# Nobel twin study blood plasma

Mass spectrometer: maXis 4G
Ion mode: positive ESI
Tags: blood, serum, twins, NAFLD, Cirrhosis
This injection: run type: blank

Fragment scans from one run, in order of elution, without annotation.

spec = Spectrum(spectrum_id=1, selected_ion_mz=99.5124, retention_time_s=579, peakList={98.0074: 187, 97.0103: 999, 96.9850: 97, 96.0091: 157, 92.9451: 45, 89.0014: 125, 88.0048: 454, 87.0033: 276, 84.9450: 54, 78.9955: 103, 77.9786: 101})

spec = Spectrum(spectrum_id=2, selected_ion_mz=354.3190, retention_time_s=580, peakList={354.3185: 441, 349.3085: 114, 349.2689: 113, 333.0480: 78, 332.3082: 123, 331.3042: 999, 313.2921: 225, 294.2521: 57, 287.0278: 57, 275.0703: 99, 269.9351: 69, 267.1659: 83, 267.1219: 64, 265.2296: 71, 239.1825: 81, 187.1549: 55, 183.0475: 88, 171.1437: 90, 165.0960: 69, 157.0051: 55, 149.1027: 102, 145.1047: 62, 139.0833: 59, 135.0845: 61, 131.0871: 54, 129.0736: 73, 118.0782: 85, 117.0747: 137, 109.0275: 92, 103.0569: 71, 101.9521: 62, 99.0599: 139, 93.0363: 73, 84.0865: 69, 84.0452: 81, 77.0065: 64})

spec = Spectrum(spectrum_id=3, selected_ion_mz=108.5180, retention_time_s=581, peakList={105.0131: 221, 100.8844: 210, 98.0143: 704, 97.0108: 242, 96.0089: 999, 94.0366: 200, 90.9033: 342, 88.0896: 89, 87.9829: 184, 87.0060: 463, 86.0076: 326, 82.9981: 200, 77.9949: 221})

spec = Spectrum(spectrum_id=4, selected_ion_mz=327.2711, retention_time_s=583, peakList={327.2750: 999, 325.2633: 75, 299.2361: 70, 293.1971: 64, 293.1006: 134, 286.0594: 70, 262.9572: 111, 259.2068: 64, 251.9081: 92, 243.8552: 53, 243.1689: 122, 232.8607: 33, 212.0145: 109, 211.1099: 81, 202.8971: 67, 187.0534: 86, 184.9022: 64, 161.0978: 109, 135.0481: 89, 132.9633: 75, 122.0314: 64, 121.0343: 147, 117.0386: 100, 115.0583: 125, 99.0306: 97, 98.9851: 83, 95.0157: 100, 77.0053: 159, 75.0275: 103})

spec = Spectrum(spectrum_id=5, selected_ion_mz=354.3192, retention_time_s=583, peakList={354.3195: 308, 349.3141: 153, 346.7782: 67, 345.1671: 64, 344.2402: 60, 342.2542: 75, 333.3094: 178, 332.3041: 161, 331.3040: 999, 331.2625: 98, 330.8120: 78, 314.2955: 186, 313.2948: 386, 305.9198: 83, 292.9154: 54, 277.0814: 62, 274.9491: 57, 267.1186: 54, 261.2270: 57, 251.2828: 59, 250.1550: 60, 231.1158: 65, 211.0913: 88, 205.9713: 54, 182.0798: 64, 181.1203: 62, 173.0175: 54, 147.0862: 150, 136.0547: 62, 131.0889: 109, 127.0935: 64, 125.0978: 77, 121.0608: 65, 117.0733: 95, 91.0619: 64, 75.0268: 143})

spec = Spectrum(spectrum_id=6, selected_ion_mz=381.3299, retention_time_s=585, peakList={381.3275: 999, 368.7924: 59, 364.3112: 45, 363.3127: 68, 353.2059: 48, 351.1732: 55, 343.2242: 86, 337.1957: 47, 328.0959: 47, 327.1648: 57, 323.1898: 66, 315.2850: 63, 313.1331: 57, 269.8390: 54, 261.0999: 107, 251.0903: 63, 251.0029: 63, 227.9989: 86, 213.8778: 55, 208.9622: 82, 208.9106: 50, 204.9864: 64, 198.1186: 47, 194.9518: 98, 174.9748: 70, 172.0080: 59, 165.0891: 75, 165.0212: 61, 146.0421: 45, 135.1158: 93, 129.0782: 81, 129.0457: 47, 127.0316: 247, 95.0851: 61, 85.0981: 64, 84.9587: 70})

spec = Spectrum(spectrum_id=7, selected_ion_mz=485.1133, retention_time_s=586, peakList={485.1132: 999, 483.2903: 9, 483.2162: 12, 482.2882: 8, 441.5103: 10, 434.3063: 12, 422.1973: 9, 419.1984: 8, 397.1991: 8, 373.1038: 10, 369.2932: 9, 369.2617: 8, 357.0585: 9, 312.1466: 9, 304.3238: 8, 301.0630: 30, 300.0780: 9, 299.0775: 20, 292.1570: 8, 283.0464: 9, 267.0178: 14, 227.0420: 12, 226.0513: 26, 225.0561: 35, 224.0476: 10, 212.2110: 10, 210.0353: 16, 198.9978: 9, 190.9296: 8, 170.8998: 9, 165.0463: 10, 153.0078: 12, 151.0443: 8, 133.0873: 11, 131.0754: 10, 103.0522: 9})

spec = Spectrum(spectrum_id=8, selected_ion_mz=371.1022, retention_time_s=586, peakList={369.2739: 242, 368.2888: 202, 359.7822: 87, 357.0707: 141, 356.0716: 230, 355.0685: 434, 349.3133: 319, 348.0009: 101, 344.0226: 103, 331.3049: 999, 326.1070: 96, 311.2726: 120, 304.0280: 80, 299.0638: 183, 295.2785: 80, 285.0058: 331, 281.2466: 94, 268.9756: 113, 267.0115: 82, 252.1707: 131, 249.9969: 84, 224.0648: 91, 221.1510: 101, 198.1400: 117, 194.9734: 84, 173.1366: 115, 160.9987: 96, 149.1007: 89, 149.0423: 80, 143.0153: 77, 131.0870: 138, 118.0310: 89, 117.0711: 237, 101.0407: 98, 83.0856: 162, 77.0068: 230})

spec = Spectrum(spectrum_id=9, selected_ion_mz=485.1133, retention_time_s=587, peakList={485.1130: 999, 447.2033: 9, 437.7462: 9, 423.9777: 6, 399.2920: 6, 373.1198: 9, 368.2705: 9, 359.0637: 10, 333.7266: 8, 330.2486: 6, 311.2361: 6, 302.0531: 7, 301.0569: 17, 300.0833: 22, 299.0636: 8, 287.0101: 7, 283.0492: 11, 267.0177: 7, 252.9627: 6, 226.0464: 16, 225.0542: 14, 224.9403: 6, 224.0665: 13, 217.9361: 8, 217.0452: 6, 213.0501: 6, 210.9502: 6, 208.0344: 9, 192.0655: 6, 171.0160: 6, 167.0544: 17, 149.0474: 8, 147.0142: 6, 124.0854: 15, 123.0489: 10, 99.0450: 7})

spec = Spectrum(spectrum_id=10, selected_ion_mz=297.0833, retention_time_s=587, peakList={291.0085: 228, 284.0414: 172, 283.0291: 953, 281.0507: 999, 279.2357: 370, 275.1771: 223, 268.0242: 208, 266.9926: 416, 265.0161: 162, 260.0811: 157, 257.2611: 172, 257.2230: 162, 256.2631: 355, 254.0318: 152, 248.9875: 614, 227.0189: 284, 225.0401: 264, 221.0120: 157, 214.9340: 188, 210.9869: 177, 209.0149: 259, 207.0324: 233, 205.0173: 167, 202.1052: 167, 184.8669: 162, 179.1006: 203, 148.9975: 320, 145.0168: 167, 139.9969: 167, 133.9754: 314, 125.0215: 147, 113.0939: 157, 113.0625: 193, 97.0672: 162, 95.0820: 152, 81.0704: 188})

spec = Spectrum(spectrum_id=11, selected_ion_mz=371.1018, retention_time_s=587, peakList={371.0994: 90, 369.2798: 230, 369.2561: 103, 369.2121: 78, 368.2798: 77, 359.7867: 61, 356.0655: 122, 355.0713: 577, 351.3152: 58, 349.3110: 214, 349.0127: 61, 346.2849: 48, 332.3099: 201, 331.3020: 999, 313.2902: 136, 286.0124: 75, 285.0116: 189, 267.0052: 107, 209.9938: 61, 198.0539: 58, 197.9896: 58, 190.9976: 60, 167.0530: 48, 145.0976: 57, 141.1105: 54, 129.0741: 49, 123.0399: 57, 119.0553: 249, 116.9332: 48, 113.0801: 52, 113.0281: 154, 99.0648: 49, 95.0171: 421, 91.0578: 60, 77.0058: 226, 75.0263: 65})

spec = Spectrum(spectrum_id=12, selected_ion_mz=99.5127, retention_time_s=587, peakList={98.0081: 54, 97.0095: 999, 96.0096: 201, 88.0043: 496, 87.0043: 338, 79.9983: 52, 79.0005: 147})

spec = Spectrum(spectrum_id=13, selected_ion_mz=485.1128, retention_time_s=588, peakList={485.1128: 999, 483.2531: 10, 451.1299: 6, 374.1027: 9, 373.1050: 17, 357.0782: 7, 336.6565: 6, 328.9528: 6, 303.0570: 8, 302.0729: 8, 301.0623: 9, 300.0638: 13, 299.0787: 20, 299.0573: 23, 298.0811: 9, 297.0858: 10, 284.0548: 9, 283.1886: 8, 283.0527: 15, 281.0492: 6, 268.1298: 6, 227.0389: 14, 226.0573: 10, 225.0558: 23, 224.0648: 27, 223.0688: 7, 222.9324: 6, 215.1090: 6, 209.0333: 8, 207.9978: 6, 204.9191: 7, 177.0695: 6, 169.0509: 9, 161.0121: 6, 159.0255: 6, 86.8634: 6})

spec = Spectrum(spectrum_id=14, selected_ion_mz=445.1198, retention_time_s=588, peakList={443.2235: 218, 429.0930: 234, 407.3052: 136, 387.2210: 160, 372.2414: 206, 363.1856: 152, 361.0331: 148, 360.0301: 152, 359.0282: 999, 345.1885: 173, 339.2209: 136, 328.8069: 152, 318.1253: 136, 301.1688: 284, 299.2657: 140, 278.9177: 148, 273.1849: 144, 263.0117: 177, 240.0823: 169, 230.0870: 177, 225.0472: 354, 223.0731: 222, 221.1497: 144, 206.0161: 156, 190.9050: 140, 185.1358: 140, 184.0766: 321, 178.0194: 136, 167.0546: 292, 166.0797: 160, 151.0399: 132, 147.0696: 152, 144.0742: 173, 124.0675: 132, 115.0795: 164, 86.0983: 156})

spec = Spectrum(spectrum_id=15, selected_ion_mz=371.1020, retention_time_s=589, peakList={369.2829: 234, 368.2886: 217, 359.7809: 138, 357.2311: 59, 356.0680: 185, 355.0731: 683, 349.3138: 307, 332.3056: 131, 331.3020: 999, 322.9506: 59, 313.2901: 162, 309.0400: 63, 301.0395: 61, 300.0613: 107, 299.0954: 70, 293.1543: 79, 287.0077: 157, 286.0184: 68, 285.0159: 115, 267.0017: 208, 241.9505: 72, 223.0624: 61, 222.1398: 70, 209.0810: 66, 170.0316: 56, 156.9826: 77, 147.0824: 114, 135.9269: 96, 119.0504: 73, 117.0745: 117, 113.0305: 91, 109.0284: 63, 103.9513: 68, 103.0577: 59, 95.0169: 203, 78.0048: 65})

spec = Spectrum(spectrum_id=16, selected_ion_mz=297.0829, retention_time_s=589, peakList={297.0850: 197, 286.9328: 344, 285.1749: 242, 283.0383: 999, 282.0526: 197, 281.0899: 242, 281.0516: 509, 280.9996: 318, 279.2288: 280, 279.0120: 267, 266.9987: 623, 257.2640: 255, 257.2081: 388, 252.9280: 242, 251.9102: 369, 248.9887: 604, 231.9048: 229, 223.0372: 185, 221.9605: 204, 215.0210: 261, 210.9211: 261, 210.8847: 210, 210.0169: 204, 209.0329: 267, 207.0330: 210, 200.1236: 369, 183.1434: 223, 127.9880: 204, 123.1199: 242, 123.0471: 210, 111.1202: 312, 111.0774: 261, 97.1011: 312, 95.0518: 229, 92.0664: 223, 81.0732: 248})

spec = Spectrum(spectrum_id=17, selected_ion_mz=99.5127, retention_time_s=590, peakList={98.0087: 145, 97.0108: 999, 96.0088: 247, 89.0038: 34, 88.0038: 350, 87.0038: 418, 81.0282: 18})

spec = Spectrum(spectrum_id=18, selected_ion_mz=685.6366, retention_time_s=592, peakList={648.3581: 131, 645.5577: 123, 643.6042: 198, 624.3548: 127, 522.8298: 146, 468.8919: 146, 442.2369: 165, 419.2428: 183, 405.1680: 127, 391.3120: 146, 389.2900: 138, 371.1035: 127, 368.7784: 217, 360.0320: 183, 354.2850: 561, 353.2855: 999, 331.9857: 131, 323.2572: 236, 304.8741: 195, 295.1154: 127, 268.1366: 120, 247.0814: 138, 239.1900: 172, 234.0146: 120, 223.0919: 251, 201.1138: 161, 178.9656: 157, 176.0259: 135, 174.9949: 146, 162.9484: 150, 162.0459: 127, 153.0051: 299, 137.0087: 363, 135.0831: 150, 123.0445: 127, 109.1056: 123})

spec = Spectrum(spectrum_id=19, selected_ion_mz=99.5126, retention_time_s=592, peakList={98.0082: 161, 97.1289: 31, 97.0101: 999, 96.0099: 142, 93.0039: 77, 90.9493: 32, 88.0043: 256, 87.0034: 352, 86.9712: 40, 86.8940: 35, 86.0078: 76, 79.9956: 79, 78.0011: 50})

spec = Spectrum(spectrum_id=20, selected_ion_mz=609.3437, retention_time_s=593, peakList={609.3484: 999, 607.3228: 135, 576.0662: 48, 565.5036: 48, 557.7006: 48, 550.9728: 87, 543.3637: 51, 446.1915: 56, 445.1201: 53, 427.3021: 58, 381.2338: 118, 371.1010: 51, 355.0763: 58, 339.1825: 48, 329.2944: 59, 326.8688: 55, 315.6615: 48, 305.2422: 46, 285.0025: 49, 279.2365: 51, 277.2141: 59, 264.2063: 53, 255.0857: 56, 248.0845: 48, 228.0536: 56, 200.0138: 48, 179.1148: 53, 171.0113: 48, 168.9423: 52, 164.9941: 53, 149.0487: 70, 129.0318: 58, 121.0993: 46, 117.0386: 53, 115.0765: 56, 107.0496: 53})

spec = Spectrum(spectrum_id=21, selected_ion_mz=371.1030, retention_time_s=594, peakList={369.4237: 58, 369.3532: 59, 369.2787: 214, 369.2445: 59, 359.2834: 56, 355.2937: 58, 355.0706: 204, 349.3123: 146, 336.7679: 59, 333.0078: 54, 332.3145: 64, 331.3058: 999, 331.1094: 74, 313.2974: 220, 301.2344: 54, 295.1129: 67, 285.0126: 234, 284.1994: 61, 235.1412: 56, 161.0993: 58, 151.1128: 54, 139.0825: 54, 139.0350: 56, 137.0599: 63, 131.0879: 188, 123.0801: 56, 121.0506: 61, 113.0246: 122, 101.0587: 74, 99.0638: 125, 95.0157: 207, 91.0604: 92, 81.0699: 56, 80.9519: 67, 77.0068: 161, 75.0258: 99})

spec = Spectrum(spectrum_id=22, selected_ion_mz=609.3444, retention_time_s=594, peakList={609.3411: 999, 607.6896: 71, 607.3846: 75, 607.3285: 100, 566.0726: 105, 538.2689: 70, 507.3894: 66, 502.2639: 90, 437.1807: 92, 436.2929: 107, 434.3197: 90, 409.3367: 73, 402.2472: 68, 385.2879: 98, 373.0768: 126, 357.0756: 66, 326.1243: 64, 324.8854: 81, 323.2556: 64, 321.2062: 75, 307.1505: 75, 303.8901: 64, 281.1726: 85, 280.1692: 88, 279.8845: 75, 271.1270: 77, 263.0621: 107, 253.1004: 88, 252.8608: 71, 238.9070: 71, 223.0451: 68, 204.9476: 79, 155.0399: 150, 152.9987: 119, 123.0813: 137, 110.0598: 90})

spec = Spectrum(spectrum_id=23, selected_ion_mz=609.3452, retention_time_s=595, peakList={609.3420: 999, 607.4786: 59, 595.5494: 66, 593.5275: 63, 592.7626: 58, 546.3632: 58, 487.1844: 59, 485.9272: 67, 437.7100: 84, 434.3168: 63, 423.1174: 63, 409.0951: 74, 402.2699: 67, 371.1049: 91, 368.8984: 82, 355.0704: 86, 341.1545: 76, 327.8131: 54, 324.2588: 66, 323.2577: 74, 312.8177: 58, 299.9059: 58, 292.0124: 58, 277.8466: 54, 274.0897: 59, 269.0912: 66, 245.2318: 59, 228.0941: 66, 221.0861: 63, 184.9957: 64, 143.9844: 56, 142.0913: 79, 131.0715: 58, 125.0233: 86, 112.9916: 58, 85.1014: 58})

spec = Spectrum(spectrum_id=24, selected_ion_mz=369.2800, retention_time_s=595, peakList={369.2827: 618, 367.2758: 197, 359.2845: 145, 356.0691: 276, 355.0742: 653, 346.9749: 118, 345.2686: 223, 344.7699: 149, 344.2140: 118, 335.3000: 136, 332.3300: 123, 331.3019: 320, 313.2911: 430, 309.2733: 118, 308.2673: 158, 307.7311: 377, 299.0635: 118, 285.0297: 175, 283.8244: 162, 283.0282: 210, 267.1167: 175, 266.9991: 118, 265.1098: 188, 237.2258: 153, 221.0167: 136, 208.9924: 180, 195.0979: 127, 172.9495: 158, 169.0550: 145, 155.1410: 166, 149.0445: 298, 131.0898: 307, 120.0535: 145, 95.0155: 999, 91.0578: 162, 77.0055: 184})

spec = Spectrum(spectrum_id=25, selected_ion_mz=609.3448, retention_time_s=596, peakList={609.3486: 999, 607.3149: 89, 607.2042: 59, 573.1475: 69, 557.0720: 69, 463.2334: 80, 451.2425: 72, 435.3911: 65, 426.7819: 82, 426.3210: 65, 373.0782: 70, 371.1085: 61, 355.0751: 61, 339.2176: 61, 331.1600: 67, 327.2490: 70, 310.7964: 67, 307.2584: 135, 305.2451: 59, 284.0281: 59, 283.2623: 70, 282.9385: 70, 273.0143: 69, 264.2724: 61, 249.9965: 65, 249.1718: 72, 245.0418: 57, 227.9231: 70, 189.0040: 69, 169.0887: 83, 155.0322: 57, 146.9247: 63, 142.0322: 65, 125.1047: 63, 111.0816: 61, 85.0997: 63})

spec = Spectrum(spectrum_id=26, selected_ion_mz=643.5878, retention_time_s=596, peakList={643.5807: 650, 640.5515: 161, 640.3475: 218, 591.0766: 161, 564.1426: 135, 544.4094: 161, 449.0468: 176, 442.0316: 139, 422.3212: 180, 421.6584: 210, 418.3029: 169, 408.2990: 364, 407.2984: 999, 391.3009: 218, 353.0571: 184, 350.0841: 150, 340.9899: 158, 337.1882: 158, 337.1290: 135, 314.2055: 188, 312.1471: 169, 302.1486: 161, 294.8356: 131, 240.1513: 169, 204.0468: 146, 186.0305: 143, 180.9572: 173, 173.0178: 229, 172.0181: 131, 171.0155: 736, 155.0206: 252, 153.0060: 210, 138.0086: 304, 137.0086: 484, 121.0156: 387, 118.9980: 327})

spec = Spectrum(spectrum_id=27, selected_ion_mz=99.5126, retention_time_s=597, peakList={98.0061: 353, 97.0107: 999, 96.0069: 226, 90.9530: 132, 89.9477: 102, 89.0034: 189, 88.0044: 794, 87.0045: 366, 84.9480: 83, 84.0007: 92})

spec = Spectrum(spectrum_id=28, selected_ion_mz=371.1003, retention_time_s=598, peakList={369.4249: 99, 369.2765: 114, 369.1816: 60, 368.7833: 140, 368.2932: 102, 356.2945: 76, 356.0791: 100, 355.0750: 293, 352.2205: 57, 349.3124: 102, 349.2524: 62, 332.3093: 175, 331.3058: 999, 313.2950: 256, 304.9723: 79, 285.0110: 171, 280.9192: 73, 270.9723: 73, 269.2735: 66, 251.2737: 68, 240.1463: 65, 237.8043: 59, 225.0370: 100, 196.8886: 68, 160.9540: 56, 132.0945: 57, 131.0916: 74, 127.0907: 56, 124.0873: 70, 119.0542: 86, 117.0746: 124, 113.0257: 91, 99.0624: 96, 95.0166: 218, 77.0065: 295, 75.0260: 90})

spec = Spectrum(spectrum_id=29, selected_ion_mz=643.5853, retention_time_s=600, peakList={641.3249: 80, 569.2379: 78, 539.2530: 89, 454.8040: 94, 425.7564: 114, 410.2982: 107, 408.3103: 98, 407.2990: 999, 395.2742: 75, 391.3037: 96, 373.3456: 112, 322.2443: 84, 317.0947: 98, 315.2145: 78, 312.3682: 89, 306.2483: 96, 303.9420: 73, 303.0114: 107, 235.8501: 73, 233.1637: 82, 221.2301: 87, 212.0927: 75, 208.0714: 98, 190.0199: 73, 184.0727: 73, 171.0143: 618, 154.0026: 182, 152.9993: 287, 150.9718: 89, 137.0086: 212, 133.0874: 87, 133.0306: 107, 131.0839: 73, 121.0139: 224, 118.9982: 78, 104.0118: 94})

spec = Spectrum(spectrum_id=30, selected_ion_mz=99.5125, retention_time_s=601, peakList={98.0091: 164, 97.0098: 999, 96.0103: 530, 88.0047: 372, 87.0045: 328, 83.9957: 97, 78.9967: 178})
